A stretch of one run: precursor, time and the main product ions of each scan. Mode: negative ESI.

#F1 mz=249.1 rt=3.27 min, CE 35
pic 108.2 / 18, pic 142.9 / 26, pic 164.1 / 15, pic 182.6 / 12, pic 184.2 / 50, pic 186.7 / 18, pic 188.9 / 3, pic 204.3 / 22, pic 204.9 / 7, pic 208.2 / 10, pic 220.3 / 13, pic 228.6 / 100, pic 249.2 / 38

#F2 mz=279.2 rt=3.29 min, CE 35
pic 129.1 / 6, pic 134.4 / 6, pic 142.3 / 4, pic 150.0 / 9, pic 164.2 / 4, pic 186.3 / 22, pic 194.3 / 19, pic 198.3 / 20, pic 214.4 / 34, pic 215.0 / 7, pic 216.6 / 9, pic 218.3 / 34, pic 230.9 / 8, pic 232.3 / 100, pic 233.2 / 29, pic 234.4 / 7, pic 238.6 / 7, pic 240.5 / 5, pic 250.5 / 12, pic 258.4 / 37, pic 260.4 / 15

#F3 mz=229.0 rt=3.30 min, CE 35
pic 100.3 / 10, pic 112.3 / 21, pic 120.1 / 6, pic 132.4 / 20, pic 138.2 / 6, pic 142.2 / 15, pic 144.2 / 39, pic 157.1 / 10, pic 160.3 / 31, pic 160.9 / 5, pic 164.4 / 23, pic 166.3 / 11, pic 168.5 / 10, pic 178.2 / 3, pic 180.4 / 52, pic 182.2 / 99, pic 184.2 / 47, pic 188.3 / 83, pic 189.1 / 20, pic 208.5 / 100, pic 210.3 / 51

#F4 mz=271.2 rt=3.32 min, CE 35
pic 134.1 / 8, pic 146.4 / 65, pic 154.0 / 10, pic 159.2 / 8, pic 162.3 / 61, pic 164.2 / 8, pic 166.4 / 76, pic 170.5 / 25, pic 180.3 / 31, pic 182.8 / 5, pic 186.4 / 100, pic 190.4 / 39, pic 202.6 / 77, pic 204.5 / 76, pic 206.5 / 40, pic 209.2 / 30, pic 210.4 / 91, pic 222.3 / 37, pic 226.4 / 44, pic 230.2 / 61, pic 250.3 / 93, pic 252.7 / 23

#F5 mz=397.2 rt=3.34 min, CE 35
pic 202.4 / 10, pic 216.3 / 9, pic 228.5 / 19, pic 236.2 / 9, pic 244.2 / 21, pic 252.5 / 14, pic 268.3 / 13, pic 272.4 / 21, pic 292.4 / 19, pic 308.4 / 11, pic 310.5 / 8, pic 312.5 / 18, pic 316.4 / 45, pic 326.5 / 16, pic 336.4 / 47, pic 348.5 / 14, pic 352.4 / 9, pic 356.5 / 100, pic 358.3 / 11, pic 376.4 / 56, pic 378.4 / 23, pic 397.5 / 19

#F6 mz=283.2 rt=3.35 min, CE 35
pic 118.5 / 9, pic 132.3 / 18, pic 152.4 / 27, pic 158.4 / 18, pic 160.5 / 26, pic 164.3 / 21, pic 169.8 / 26, pic 176.8 / 12, pic 178.4 / 80, pic 194.2 / 25, pic 198.3 / 48, pic 202.2 / 27, pic 202.7 / 10, pic 210.4 / 15, pic 216.3 / 83, pic 218.2 / 60, pic 222.4 / 61, pic 238.3 / 13, pic 238.9 / 9, pic 242.3 / 78, pic 262.4 / 100, pic 264.2 / 41

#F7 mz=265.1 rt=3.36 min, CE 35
pic 108.2 / 9, pic 110.2 / 5, pic 112.2 / 44, pic 116.2 / 4, pic 122.5 / 20, pic 128.2 / 9, pic 156.3 / 17, pic 158.4 / 4, pic 162.3 / 7, pic 179.0 / 22, pic 180.1 / 27, pic 194.3 / 5, pic 204.3 / 12, pic 216.5 / 16, pic 220.6 / 13, pic 224.3 / 17, pic 244.3 / 100, pic 245.1 / 7, pic 246.3 / 9, pic 265.4 / 22

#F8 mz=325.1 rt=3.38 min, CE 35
pic 142.7 / 11, pic 148.3 / 5, pic 168.3 / 8, pic 170.6 / 7, pic 180.6 / 9, pic 198.4 / 5, pic 200.2 / 3, pic 218.2 / 3, pic 220.5 / 8, pic 236.4 / 5, pic 238.1 / 15, pic 240.7 / 3, pic 244.3 / 12, pic 244.8 / 12, pic 252.2 / 12, pic 256.5 / 21, pic 260.4 / 7, pic 264.0 / 12, pic 264.6 / 10, pic 284.5 / 5, pic 304.5 / 100, pic 306.9 / 4

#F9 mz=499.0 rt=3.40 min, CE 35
pic 300.3 / 26, pic 302.2 / 66, pic 304.6 / 34, pic 306.7 / 27, pic 314.4 / 74, pic 324.4 / 64, pic 326.4 / 27, pic 328.4 / 29, pic 334.5 / 68, pic 342.5 / 38, pic 350.4 / 27, pic 352.6 / 29, pic 354.4 / 41, pic 373.8 / 31, pic 374.3 / 65, pic 396.6 / 43, pic 398.5 / 100, pic 418.4 / 64, pic 434.4 / 30, pic 438.4 / 31, pic 452.5 / 27, pic 478.5 / 48

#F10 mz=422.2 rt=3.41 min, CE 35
pic 130.3 / 15, pic 164.4 / 26, pic 217.5 / 13, pic 229.9 / 59, pic 248.6 / 85, pic 249.5 / 100, pic 281.6 / 10, pic 300.4 / 21, pic 316.9 / 10, pic 317.4 / 46, pic 321.6 / 8, pic 333.5 / 15, pic 337.4 / 10, pic 341.5 / 36, pic 358.6 / 26, pic 361.3 / 8, pic 381.5 / 62, pic 401.4 / 18

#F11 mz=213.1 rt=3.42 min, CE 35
pic 100.1 / 5, pic 118.4 / 5, pic 124.2 / 5, pic 140.4 / 3, pic 148.4 / 9, pic 150.1 / 18, pic 151.0 / 3, pic 152.4 / 11, pic 164.4 / 3, pic 165.1 / 9, pic 168.2 / 38, pic 172.2 / 19, pic 172.8 / 7, pic 175.3 / 5, pic 184.4 / 12, pic 192.3 / 71, pic 194.5 / 11, pic 197.3 / 100, pic 213.3 / 3

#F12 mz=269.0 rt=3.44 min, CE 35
pic 116.2 / 44, pic 124.3 / 11, pic 136.1 / 8, pic 153.2 / 9, pic 164.1 / 15, pic 164.5 / 77, pic 172.6 / 25, pic 180.6 / 12, pic 182.2 / 41, pic 184.0 / 7, pic 184.4 / 20, pic 186.2 / 8, pic 188.3 / 13, pic 200.4 / 17, pic 204.6 / 16, pic 208.0 / 8, pic 208.6 / 14, pic 224.4 / 74, pic 228.1 / 7, pic 228.6 / 28, pic 248.4 / 100, pic 250.6 / 15

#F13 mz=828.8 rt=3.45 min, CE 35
pic 360.6 / 76, pic 406.7 / 27, pic 414.3 / 67, pic 428.5 / 24, pic 436.5 / 30, pic 444.4 / 36, pic 456.8 / 55, pic 460.4 / 30, pic 464.3 / 24, pic 474.4 / 24, pic 516.5 / 36, pic 546.5 / 30, pic 556.5 / 30, pic 560.8 / 52, pic 574.6 / 100, pic 584.8 / 36, pic 664.6 / 42, pic 688.7 / 64, pic 728.7 / 30, pic 768.9 / 39, pic 808.6 / 82, pic 828.7 / 39

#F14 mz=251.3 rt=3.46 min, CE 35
pic 116.1 / 8, pic 122.5 / 15, pic 130.0 / 5, pic 146.4 / 32, pic 154.3 / 11, pic 162.4 / 12, pic 166.3 / 14, pic 178.2 / 15, pic 178.6 / 19, pic 179.3 / 10, pic 182.8 / 25, pic 186.4 / 40, pic 190.4 / 32, pic 202.5 / 16, pic 205.0 / 8, pic 206.3 / 14, pic 207.1 / 4, pic 210.3 / 70, pic 214.5 / 45, pic 222.3 / 17, pic 230.4 / 100, pic 251.6 / 22

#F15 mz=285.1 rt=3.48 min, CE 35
pic 136.2 / 29, pic 152.1 / 9, pic 154.4 / 31, pic 156.4 / 14, pic 160.3 / 21, pic 160.8 / 13, pic 174.2 / 10, pic 180.5 / 73, pic 191.9 / 5, pic 196.4 / 19, pic 198.5 / 10, pic 202.4 / 29, pic 204.2 / 20, pic 212.3 / 11, pic 216.4 / 38, pic 220.3 / 28, pic 238.8 / 15, pic 244.4 / 100, pic 264.4 / 73, pic 266.5 / 12, pic 269.2 / 5, pic 285.1 / 17

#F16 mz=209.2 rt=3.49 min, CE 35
pic 101.9 / 2, pic 112.4 / 7, pic 116.4 / 9, pic 120.2 / 49, pic 124.4 / 30, pic 126.3 / 6, pic 140.2 / 22, pic 141.9 / 4, pic 142.4 / 14, pic 144.3 / 49, pic 145.1 / 9, pic 146.2 / 9, pic 148.3 / 7, pic 156.5 / 13, pic 164.1 / 22, pic 168.5 / 13, pic 172.4 / 100, pic 180.3 / 68, pic 181.2 / 3, pic 188.3 / 5, pic 189.0 / 38, pic 209.4 / 3

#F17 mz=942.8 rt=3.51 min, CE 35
pic 298.4 / 24, pic 300.5 / 38, pic 332.3 / 22, pic 334.5 / 22, pic 342.3 / 35, pic 348.3 / 28, pic 358.5 / 34, pic 388.7 / 29, pic 400.6 / 26, pic 457.9 / 22, pic 492.3 / 28, pic 569.7 / 21, pic 592.7 / 24, pic 606.7 / 100, pic 612.6 / 41, pic 620.6 / 40, pic 629.5 / 26, pic 674.7 / 25, pic 708.8 / 71, pic 778.9 / 22, pic 902.7 / 22, pic 942.9 / 37

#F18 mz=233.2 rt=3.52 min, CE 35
pic 132.6 / 4, pic 186.5 / 23, pic 196.2 / 2, pic 204.7 / 15, pic 212.6 / 8, pic 214.4 / 100, pic 215.3 / 10

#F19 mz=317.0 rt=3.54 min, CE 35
pic 150.2 / 19, pic 164.5 / 45, pic 178.3 / 28, pic 181.4 / 27, pic 188.3 / 48, pic 192.3 / 58, pic 194.4 / 25, pic 196.6 / 41, pic 212.5 / 62, pic 214.3 / 55, pic 228.4 / 31, pic 232.0 / 19, pic 232.5 / 40, pic 234.2 / 27, pic 238.5 / 40, pic 248.2 / 34, pic 256.2 / 36, pic 270.6 / 94, pic 272.5 / 54, pic 276.5 / 53, pic 296.3 / 100, pic 298.2 / 75

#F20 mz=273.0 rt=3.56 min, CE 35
pic 134.7 / 13, pic 142.4 / 16, pic 164.6 / 19, pic 168.3 / 21, pic 168.9 / 8, pic 170.4 / 40, pic 180.4 / 34, pic 184.2 / 9, pic 186.2 / 7, pic 186.8 / 4, pic 188.4 / 55, pic 190.2 / 9, pic 191.0 / 2, pic 204.5 / 31, pic 208.6 / 31, pic 226.4 / 15, pic 228.4 / 19, pic 232.3 / 100, pic 244.2 / 7, pic 252.4 / 45, pic 254.3 / 11

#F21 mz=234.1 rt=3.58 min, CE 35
pic 131.3 / 8, pic 132.4 / 4, pic 135.0 / 2, pic 142.2 / 4, pic 145.6 / 5, pic 161.4 / 10, pic 162.3 / 7, pic 185.3 / 5, pic 186.3 / 6, pic 187.4 / 5, pic 189.5 / 13, pic 193.4 / 8, pic 197.3 / 11, pic 213.3 / 12, pic 215.2 / 100, pic 234.2 / 45

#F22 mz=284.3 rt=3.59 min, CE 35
pic 110.3 / 51, pic 137.2 / 25, pic 160.4 / 48, pic 177.4 / 33, pic 179.4 / 30, pic 180.1 / 21, pic 185.1 / 5, pic 203.0 / 8, pic 203.5 / 25, pic 215.3 / 48, pic 216.5 / 33, pic 217.0 / 3, pic 219.1 / 3, pic 223.5 / 70, pic 224.7 / 22, pic 236.6 / 29, pic 244.5 / 40, pic 263.4 / 48, pic 264.4 / 57, pic 266.4 / 22, pic 284.5 / 100

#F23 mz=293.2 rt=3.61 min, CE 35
pic 116.4 / 7, pic 124.2 / 4, pic 144.4 / 8, pic 164.6 / 7, pic 186.0 / 7, pic 191.8 / 11, pic 192.5 / 20, pic 193.0 / 20, pic 195.0 / 4, pic 208.3 / 17, pic 220.4 / 15, pic 230.4 / 8, pic 232.2 / 18, pic 235.1 / 7, pic 235.7 / 6, pic 244.1 / 12, pic 248.0 / 4, pic 248.7 / 16, pic 252.5 / 10, pic 272.3 / 28, pic 274.3 / 100, pic 275.0 / 5

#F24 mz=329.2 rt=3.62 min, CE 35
pic 112.1 / 32, pic 116.5 / 13, pic 132.1 / 9, pic 161.0 / 4, pic 164.3 / 27, pic 180.2 / 6, pic 184.2 / 14, pic 188.2 / 19, pic 198.3 / 36, pic 204.0 / 7, pic 204.4 / 23, pic 232.5 / 11, pic 244.5 / 16, pic 260.3 / 16, pic 264.5 / 12, pic 268.4 / 21, pic 282.5 / 19, pic 288.5 / 16, pic 308.4 / 100, pic 310.5 / 16, pic 313.7 / 12, pic 329.6 / 12

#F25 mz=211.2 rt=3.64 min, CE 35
pic 116.4 / 29, pic 122.3 / 29, pic 126.3 / 47, pic 136.3 / 20, pic 142.3 / 43, pic 146.4 / 11, pic 154.2 / 21, pic 155.4 / 12, pic 164.4 / 14, pic 166.2 / 37, pic 170.3 / 69, pic 172.4 / 68, pic 174.5 / 16, pic 182.3 / 21, pic 182.7 / 24, pic 190.3 / 100, pic 191.2 / 9, pic 192.1 / 22

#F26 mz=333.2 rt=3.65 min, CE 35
pic 144.0 / 11, pic 160.2 / 6, pic 162.5 / 16, pic 166.2 / 14, pic 182.4 / 9, pic 188.3 / 14, pic 204.4 / 11, pic 216.4 / 12, pic 218.3 / 13, pic 228.3 / 16, pic 230.5 / 20, pic 236.3 / 14, pic 244.4 / 10, pic 248.5 / 31, pic 250.3 / 9, pic 252.3 / 24, pic 266.2 / 9, pic 272.4 / 16, pic 292.4 / 27, pic 312.3 / 100, pic 314.4 / 10, pic 333.5 / 22

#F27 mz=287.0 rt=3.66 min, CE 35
pic 112.3 / 25, pic 116.2 / 9, pic 132.3 / 34, pic 133.1 / 4, pic 134.3 / 4, pic 152.7 / 6, pic 154.1 / 3, pic 182.3 / 24, pic 202.3 / 3, pic 206.2 / 5, pic 214.3 / 8, pic 216.2 / 9, pic 222.6 / 17, pic 226.6 / 5, pic 232.3 / 100, pic 240.5 / 10, pic 246.4 / 5, pic 266.5 / 16, pic 287.3 / 2

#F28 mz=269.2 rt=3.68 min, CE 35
pic 116.5 / 39, pic 134.2 / 16, pic 144.3 / 17, pic 164.2 / 41, pic 165.0 / 24, pic 172.4 / 9, pic 180.1 / 20, pic 182.3 / 69, pic 184.2 / 44, pic 188.3 / 13, pic 204.3 / 11, pic 204.9 / 3, pic 208.4 / 20, pic 220.3 / 29, pic 224.6 / 26, pic 228.4 / 76, pic 228.9 / 2, pic 240.2 / 7, pic 248.3 / 100, pic 248.8 / 10, pic 250.3 / 10, pic 250.7 / 27

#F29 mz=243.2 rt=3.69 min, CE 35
pic 116.4 / 5, pic 128.2 / 10, pic 130.4 / 8, pic 134.5 / 10, pic 138.4 / 8, pic 154.5 / 5, pic 156.7 / 23, pic 158.3 / 12, pic 166.6 / 5, pic 182.3 / 49, pic 194.3 / 34, pic 198.2 / 27, pic 199.0 / 8, pic 202.7 / 33, pic 206.3 / 3, pic 214.3 / 5, pic 215.0 / 5, pic 222.5 / 100, pic 223.4 / 7, pic 224.5 / 17

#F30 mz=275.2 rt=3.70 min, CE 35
pic 116.4 / 9, pic 140.1 / 4, pic 158.4 / 11, pic 160.5 / 9, pic 170.3 / 27, pic 190.2 / 27, pic 207.4 / 4, pic 214.4 / 27, pic 235.0 / 11, pic 246.5 / 22, pic 254.4 / 100

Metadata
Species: Mus musculus
Acquired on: ABI Sciex 5500 QTrap
Preparation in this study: Lens homogenized in PBS, chloroform/methanol extraction with NaCl phase separation, dried organic phase reconstituted in chloroform/methanol; reversed-phase C18 LC, negative mode on ABI Sciex 5500 QTrap (EMS with IDA, precursor scans).
This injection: method: EMS with IDA, negative mode, C18; material: embryonic eye lens; genotype: Gpx4 knockout; time: embryonic day 18.5; chromatography: Reversed phase; Thermo Accucore C18 (100 x 4.6mm, 2um)
Title: Deficiency in glutathione peroxidase 4 (GPX4) results in abnormal lens development and newborn cataract
Repository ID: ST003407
